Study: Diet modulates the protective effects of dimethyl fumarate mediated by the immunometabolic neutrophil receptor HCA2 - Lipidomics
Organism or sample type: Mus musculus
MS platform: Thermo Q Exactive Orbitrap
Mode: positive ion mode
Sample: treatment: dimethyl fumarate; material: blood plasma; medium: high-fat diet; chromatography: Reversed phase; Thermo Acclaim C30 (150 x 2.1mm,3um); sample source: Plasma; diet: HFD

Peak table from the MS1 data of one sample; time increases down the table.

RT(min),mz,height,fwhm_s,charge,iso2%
20.60,925.708,7.0e6,11,-,-
20.60,925.727,6.3e6,11,-,-
20.60,966.824,5.0e6,13,-,-
20.60,919.712,4.1e6,26,-,-
20.60,971.729,3.1e6,24,-,-
20.60,589.519,3.0e6,13,-,-
20.60,1794.553,2.4e6,11,-,-
20.64,1026.847,8.8e6,16,1,-
20.64,1051.914,7.6e6,16,1,-
20.64,829.734,7.4e6,8,-,-
20.64,981.783,5.5e6,26,1,-
20.64,1767.532,5.0e6,18,1,-
20.64,962.816,3.5e6,26,-,-
20.64,958.782,1.4e6,11,-,-
20.69,954.829,3.2e6,16,-,-
20.69,1770.547,2.1e6,18,-,-
20.69,339.289,1.0e6,30,-,-
20.73,1679.504,8.3e6,13,1,60
20.73,900.681,5.8e6,13,-,-
20.73,1685.459,4.3e6,21,-,-
20.77,1740.506,9.9e6,10,-,-
20.77,1003.850,8.1e6,22,-,-
20.77,947.725,5.6e6,10,1,-
20.77,917.812,4.3e6,10,-,-
20.82,895.717,4.4e6,16,-,-
20.82,896.716,4.1e6,16,-,-
20.82,917.756,1.8e6,30,-,-
20.86,1814.530,1.0e7,19,1,89
20.86,600.506,7.8e6,14,-,-
20.86,1835.594,5.1e6,19,-,-
20.86,1028.859,4.1e6,24,1,-
20.86,973.741,3.1e6,22,1,-
20.86,921.726,3.0e6,27,1,-
20.91,653.550,9.0e6,14,-,-
20.91,688.602,6.9e6,11,1,-
20.91,1840.549,6.3e6,14,-,-
20.91,563.503,3.9e6,9,1,-
20.91,537.487,3.1e6,11,-,-
20.91,1771.563,2.8e6,20,-,-
20.91,1752.514,2.7e6,11,-,-
20.91,968.844,2.3e6,11,-,-
20.96,983.802,8.2e6,11,-,-
20.96,1004.861,7.4e6,20,1,-
20.96,381.351,7.1e6,11,-,-
20.96,589.518,6.1e6,14,-,-
20.96,591.534,3.8e6,11,-,-
20.96,964.833,3.4e6,25,-,-
20.96,936.806,2.9e6,14,-,-
20.96,565.518,2.8e6,27,-,-
20.96,911.800,1.9e6,17,-,-
21.01,1812.605,4.5e6,17,-,-
21.01,722.584,4.4e6,8,-,-
21.01,1065.933,3.6e6,17,1,-
21.01,967.848,2.3e6,17,-,-
21.01,1030.875,2.0e6,17,-,-
21.05,1599.399,8.8e6,11,-,-
21.05,1552.326,5.3e6,11,1,-
21.05,1838.616,2.2e6,11,-,-
21.05,975.760,2.2e6,14,-,-
21.10,1769.550,1.0e7,8,1,-
21.10,885.791,6.8e6,11,-,-
21.10,918.825,6.6e6,22,-,-
21.10,949.746,5.3e6,11,-,-
21.10,897.732,4.3e6,14,-,-
21.10,944.840,3.5e6,11,-,-
21.10,943.845,3.0e6,29,-,-
21.14,981.868,9.8e6,14,-,-
21.14,1079.945,7.7e6,16,1,30
21.14,896.772,4.3e6,22,1,-
21.14,1053.930,2.8e6,19,-,-
21.14,960.802,2.5e6,30,-,-
21.14,923.745,2.5e6,11,-,-
21.14,966.847,2.0e6,21,-,-
21.19,1387.200,6.7e6,27,1,-
21.19,1550.387,5.4e6,11,-,-
21.23,259.242,7.5e6,16,1,-
21.23,313.288,7.0e6,13,1,-
21.23,340.797,6.8e6,10,2,-
21.23,341.047,6.6e6,10,-,-
21.23,273.257,6.2e6,16,-,-
21.23,1363.429,5.0e6,10,-,-
21.23,2709.373,4.9e6,10,1,-
21.23,299.273,3.6e6,13,1,-
21.23,327.304,2.7e6,10,-,-
21.23,261.257,2.6e6,13,-,-
21.23,2713.331,2.0e6,10,1,-
21.23,341.548,1.3e6,10,-,-
21.28,257.226,7.2e6,13,-,-
21.28,690.539,7.1e6,10,-,-
21.28,838.786,7.0e6,18,1,-
21.28,369.320,4.7e6,13,-,-
21.28,370.330,3.8e6,13,-,-
21.28,369.389,2.9e6,24,-,-
21.28,285.257,2.6e6,10,1,-
21.28,711.547,1.6e6,10,-,-
21.32,1351.204,1.0e7,10,1,-
21.32,2040.730,8.6e6,13,1,-
21.32,860.806,3.0e6,10,-,-
21.32,895.768,3.0e6,33,-,-
21.32,1326.199,2.3e6,13,-,-
21.32,537.524,1.4e6,13,-,-
21.36,631.566,6.5e6,16,1,-
21.36,942.848,3.9e6,18,-,-
21.36,834.791,2.8e6,10,-,-
21.36,678.620,2.5e6,13,1,-
21.36,1006.877,1.9e6,32,1,-
21.36,1067.948,1.6e6,22,-,-
21.40,857.757,9.1e6,8,-,-
21.40,305.247,7.9e6,13,-,-
21.40,982.876,5.1e6,13,-,-
21.40,886.821,4.5e6,10,1,-
21.40,1394.245,4.1e6,11,-,-
21.40,663.454,1.2e6,97,-,-
21.45,1942.720,1.0e7,8,1,-
21.45,1344.156,7.5e6,8,1,-
21.45,1987.782,5.8e6,8,1,-
21.45,1268.130,4.0e6,16,1,-
21.45,645.557,3.5e6,8,-,-
21.45,1887.745,3.2e6,11,-,-
21.49,1316.076,9.1e6,11,-,-
21.49,1315.074,6.9e6,11,-,-
21.49,2015.811,4.1e6,14,1,72
21.49,1316.419,4.1e6,11,-,-
21.49,2589.362,3.3e6,8,-,-
21.49,1237.156,2.3e6,11,-,-
21.49,737.695,2.3e6,11,-,-
21.49,666.527,2.1e6,11,-,-
21.49,701.622,2.1e6,11,-,-
21.49,738.699,1.9e6,11,-,-
21.49,271.241,1.8e6,26,-,-
21.49,1069.967,1.2e6,16,-,-
21.49,731.651,1.0e6,13,-,-
21.53,2612.372,7.3e6,11,1,-
21.53,328.797,6.1e6,11,2,-
21.53,329.047,5.4e6,11,-,-
21.53,893.837,4.4e6,14,-,-
21.53,1044.954,2.9e6,14,-,-
21.53,647.577,2.7e6,11,-,-
21.53,274.260,1.6e6,26,-,-
21.53,367.336,1.6e6,19,-,-
21.53,258.229,1.5e6,26,-,-
21.53,255.210,1.2e6,13,-,-
21.53,386.377,1.1e6,24,-,-
21.58,724.606,7.2e6,22,1,-
21.58,918.847,7.0e6,14,1,-
21.58,872.771,6.8e6,11,1,-
21.58,2618.335,5.5e6,14,1,69
21.58,866.816,4.9e6,14,1,-
21.58,898.785,4.5e6,14,-,-
21.58,944.860,3.6e6,14,1,-
21.58,912.839,2.2e6,19,1,-
21.58,829.798,2.1e6,19,-,-
21.58,1393.255,2.1e6,11,-,-
21.58,563.540,2.0e6,27,-,-
21.58,925.806,1.6e6,19,-,-
21.58,2021.765,1.3e6,16,-,-
21.58,369.267,7.3e5,16,-,-
21.63,888.838,6.6e6,19,1,-
21.63,1356.235,6.6e6,14,-,-
21.63,1953.795,6.5e6,8,-,-
21.63,565.555,6.1e6,14,1,-
21.63,1031.950,4.8e6,8,-,-
21.63,589.555,4.5e6,16,1,-
21.63,1994.753,4.2e6,16,1,89
21.63,744.665,3.1e6,11,-,-
21.68,911.803,7.4e6,11,-,-
21.68,651.607,7.2e6,20,1,-
21.68,914.853,6.0e6,17,1,-
21.68,938.856,3.9e6,19,1,-
21.68,867.778,3.7e6,11,1,-
21.68,937.819,3.6e6,11,-,-
21.68,607.566,3.2e6,17,-,-
21.68,893.793,2.7e6,11,-,-
21.68,1927.782,2.5e6,11,-,-
21.68,970.880,2.1e6,14,1,-
21.68,372.371,2.0e6,25,-,-
21.68,1009.900,1.6e6,19,1,-
21.68,1270.135,1.4e6,22,1,-
21.68,1374.196,1.4e6,22,-,-
21.68,381.351,1.4e6,11,-,-
21.68,996.888,7.9e5,11,-,-
21.68,849.771,4.6e5,11,-,-
21.72,1279.199,9.5e6,11,-,-
21.72,1371.264,9.1e6,14,-,-
21.72,1358.251,8.6e6,11,1,22
21.72,984.896,6.4e6,17,1,-
21.72,940.869,5.0e6,20,1,-
21.72,1311.178,3.6e6,11,-,-
21.72,1045.967,2.9e6,11,1,-
21.72,966.887,2.0e6,29,-,-
21.72,919.809,1.8e6,11,-,-
21.72,1081.960,1.6e6,17,1,-
21.72,2019.844,9.1e5,11,-,-
21.77,945.822,1.7e6,17,1,-
21.77,858.827,1.4e6,11,-,-
21.82,1316.296,8.5e6,9,1,-
21.82,1968.821,3.3e6,11,-,-
21.82,894.848,3.2e6,14,1,-
21.82,920.862,3.1e6,17,1,-
21.82,972.895,2.2e6,17,1,-
21.82,1337.267,1.3e6,23,-,-
21.82,664.458,5.5e5,45,-,-
21.86,916.868,1.0e7,14,1,-
21.86,674.671,9.4e6,11,-,-
21.86,864.837,5.8e6,14,1,-
21.86,287.273,5.8e6,14,-,-
21.86,591.571,4.5e6,11,-,-
21.86,257.226,3.2e6,14,-,-
21.86,259.242,3.1e6,17,-,-
21.86,273.257,3.0e6,14,-,-
21.86,313.288,2.8e6,14,-,-
21.86,946.879,2.7e6,20,1,-
21.86,967.888,1.8e6,22,-,-
21.86,679.627,1.6e6,11,-,-
21.91,1299.255,9.1e6,14,-,-
21.91,1959.920,8.9e6,8,-,-
21.91,737.695,4.7e6,11,1,20
21.91,617.586,4.0e6,14,1,-
21.91,1964.870,3.4e6,11,-,-
21.91,1962.863,2.9e6,20,-,-
21.91,566.559,2.4e6,11,-,-
21.91,921.824,2.1e6,14,-,-
21.91,1942.803,2.0e6,22,-,-
21.91,1012.926,1.1e6,20,-,-
21.91,261.257,9.6e5,11,-,-
21.96,1929.796,9.8e6,11,1,-
21.96,993.938,9.0e6,11,1,-
21.96,647.574,6.9e6,14,1,-
21.96,934.879,5.4e6,14,1,-
21.96,746.681,5.2e6,11,-,-
21.96,1341.292,4.6e6,17,1,-
21.96,942.885,3.2e6,23,1,-
21.96,895.808,3.1e6,14,1,-
21.96,1984.833,2.1e6,8,-,-
21.96,968.845,1.6e6,14,1,-
21.96,992.901,1.5e6,19,-,-
21.96,1916.790,1.0e6,23,-,-
21.96,939.834,7.6e5,12,-,-
21.96,717.730,4.0e5,14,-,-
22.00,908.864,9.3e6,12,1,20
22.00,1905.803,7.2e6,9,1,92
22.00,960.895,7.0e6,14,1,-
22.00,986.910,5.2e6,14,1,-
22.00,1936.766,4.5e6,9,1,98
22.00,1960.842,2.9e6,9,-,-
22.00,1314.278,2.8e6,17,1,-
22.00,1264.195,2.5e6,12,1,60
22.00,683.652,2.4e6,17,-,-
22.00,1962.777,2.4e6,9,1,78
22.00,1290.208,2.2e6,9,-,-
22.00,1033.968,2.0e6,12,-,-
22.00,1338.203,2.0e6,12,-,-
22.00,687.605,2.0e6,12,-,-
22.00,688.606,1.4e6,12,-,-
22.00,965.852,9.3e5,12,-,-
22.00,878.854,9.2e5,12,-,-
22.00,930.886,8.9e5,12,1,-
22.00,1987.868,6.4e5,9,-,-
22.00,1079.947,4.6e5,14,-,-
22.00,956.902,3.7e5,14,-,-
22.05,1911.760,4.8e6,12,-,-
22.05,1312.189,4.7e6,14,1,54
22.05,1286.177,4.1e6,9,1,55
22.05,968.901,2.8e6,20,1,-
22.05,1952.788,2.5e6,9,-,-
22.05,656.634,1.6e6,12,-,-
22.05,1927.777,1.6e6,9,-,-
22.05,904.870,1.5e6,12,1,-
22.05,1978.801,1.3e6,12,-,-
22.05,1974.873,1.0e6,9,-,-
22.05,1296.163,1.0e6,12,-,-
22.05,886.861,8.9e5,12,-,-
22.05,1352.220,8.8e5,25,1,-
22.05,973.856,7.7e5,17,1,-
22.10,397.383,3.4e6,14,-,-
22.10,922.881,3.3e6,15,1,21
22.10,970.916,3.2e6,17,1,-
22.10,645.619,2.6e6,20,1,-
22.10,948.896,2.1e6,14,-,-
22.10,860.844,2.1e6,12,1,-
22.10,974.912,1.5e6,20,1,-
22.10,834.828,1.4e6,12,-,-
22.10,995.922,1.2e6,12,-,-
22.10,947.840,9.5e5,26,1,-
22.10,1000.927,7.1e5,12,1,-
22.10,808.813,6.3e5,12,-,-
22.10,999.873,5.7e5,12,-,-
22.10,1322.175,5.7e5,15,-,-
22.10,927.835,5.5e5,12,-,-
22.10,661.590,5.5e5,12,-,-
22.10,953.849,3.7e5,12,-,-
22.15,593.588,9.9e6,14,1,10
22.15,892.872,9.6e6,12,1,21
22.15,944.902,8.1e6,12,1,-
22.15,619.603,7.9e6,12,1,-
22.15,897.827,6.8e6,12,1,20
22.15,949.857,3.9e6,14,1,-
22.15,975.872,1.0e6,14,1,-
22.15,901.861,6.5e5,14,-,-
22.15,928.880,5.7e5,11,-,-
22.15,578.523,5.4e5,12,-,-
22.15,604.538,3.8e5,23,-,-
22.15,970.863,3.2e5,14,-,-
22.15,606.556,2.5e5,24,-,-
22.20,918.887,9.7e6,14,1,-
22.20,923.842,6.3e6,14,1,-
22.20,866.856,4.3e6,11,-,-
22.20,701.622,1.0e6,17,-,-
22.20,874.859,6.9e5,14,-,-
22.20,848.845,6.3e5,14,-,-
22.20,944.848,5.1e5,17,1,-
22.20,623.626,4.7e5,11,-,-
22.20,1351.207,2.9e5,19,-,-
22.20,879.817,2.8e5,14,-,-
22.20,949.805,2.3e5,19,1,-
22.25,962.913,2.6e6,14,1,-
22.25,988.928,2.6e6,17,1,-
22.25,1354.237,1.6e6,14,1,49
22.25,1014.944,1.0e6,17,1,-
22.25,941.854,9.0e5,14,1,-
22.25,967.868,6.6e5,11,-,-
22.25,993.885,6.2e5,14,-,-
22.25,822.829,4.0e5,11,-,-
22.25,1369.257,3.3e5,11,1,-
22.25,810.604,1.7e5,55,-,-
22.28,670.651,7.3e6,11,1,-
22.28,1306.244,7.0e6,8,1,-
22.28,936.898,4.0e6,14,1,22
22.28,1349.282,2.8e6,14,1,55
22.28,906.887,1.4e6,11,1,-
22.28,1948.858,1.2e6,11,1,-
22.28,1973.870,1.2e6,11,1,-
22.28,1021.971,1.1e6,11,-,-
22.28,2006.847,8.0e5,11,1,-
22.28,1348.191,7.5e5,19,1,-
22.28,958.918,7.2e5,11,1,-
22.28,633.617,6.3e5,17,-,-
22.28,911.843,5.7e5,11,-,-
22.28,1364.299,3.6e5,11,-,-
22.28,663.631,2.5e5,17,-,-
22.28,963.873,2.5e5,11,1,-
22.28,1001.888,2.4e5,24,1,-
22.28,339.155,2.2e5,100,-,-
22.28,1066.973,2.2e5,11,-,-
22.28,801.826,2.1e5,20,1,-
22.28,717.638,1.9e5,16,-,-
22.28,276.197,1.8e5,75,-,-
22.28,829.861,1.7e5,24,-,-
22.28,842.828,1.7e5,19,-,-
22.34,1263.191,8.8e6,9,1,48
22.34,675.606,3.2e6,14,1,12
22.34,1344.245,1.1e6,16,-,-
22.34,932.903,1.0e6,14,1,-
22.34,996.932,9.0e5,22,1,-
22.34,607.603,8.2e5,14,-,-
22.34,888.877,7.2e5,13,1,-
22.34,880.871,6.8e5,11,-,-
22.34,885.826,5.2e5,9,-,-
22.34,635.636,3.9e5,13,-,-
22.34,1989.898,3.5e5,11,-,-
22.34,937.858,3.4e5,14,1,-
22.34,946.863,2.7e5,18,-,-
22.38,946.920,5.1e6,14,1,23
22.38,951.876,2.4e6,17,1,26
22.38,950.913,2.1e6,13,1,19
22.38,673.651,1.6e6,15,1,-
22.38,976.929,9.2e5,13,1,-
22.38,862.861,9.1e5,13,1,20
22.38,1338.286,8.0e5,11,-,-
22.38,1002.946,4.8e5,15,1,-
22.38,836.846,4.5e5,13,1,-
22.38,1994.849,4.5e5,17,1,-
22.38,929.889,4.3e5,21,-,-
22.38,867.817,3.8e5,11,1,-
22.38,955.868,3.8e5,13,1,-
22.38,1022.952,3.6e5,18,1,-
22.38,955.910,2.6e5,11,-,-
22.38,1028.961,2.5e5,11,-,-
22.38,563.578,2.5e5,24,-,-
22.38,893.832,2.3e5,11,-,-
22.38,338.343,2.1e5,144,-,-
22.38,981.884,1.7e5,10,-,-
22.43,920.905,6.4e6,11,1,23
22.43,925.860,4.5e6,11,1,23
22.43,647.636,4.5e6,13,1,-
22.43,972.935,2.8e6,14,1,24
22.43,977.891,1.3e6,17,1,-
22.43,675.666,7.8e5,11,1,-
22.43,1212.996,7.1e5,7,-,-
22.43,903.879,6.1e5,7,1,-
22.43,946.790,4.2e5,25,1,-
22.43,924.803,4.0e5,24,-,-
22.43,897.779,3.5e5,51,-,-
22.43,923.792,3.3e5,21,-,-
22.43,841.800,2.5e5,11,-,-
22.43,948.803,2.5e5,7,-,-
22.43,823.516,2.3e5,111,-,-
22.43,926.817,2.2e5,19,1,-
22.43,870.761,2.1e5,34,1,-
22.43,846.759,2.0e5,52,1,-
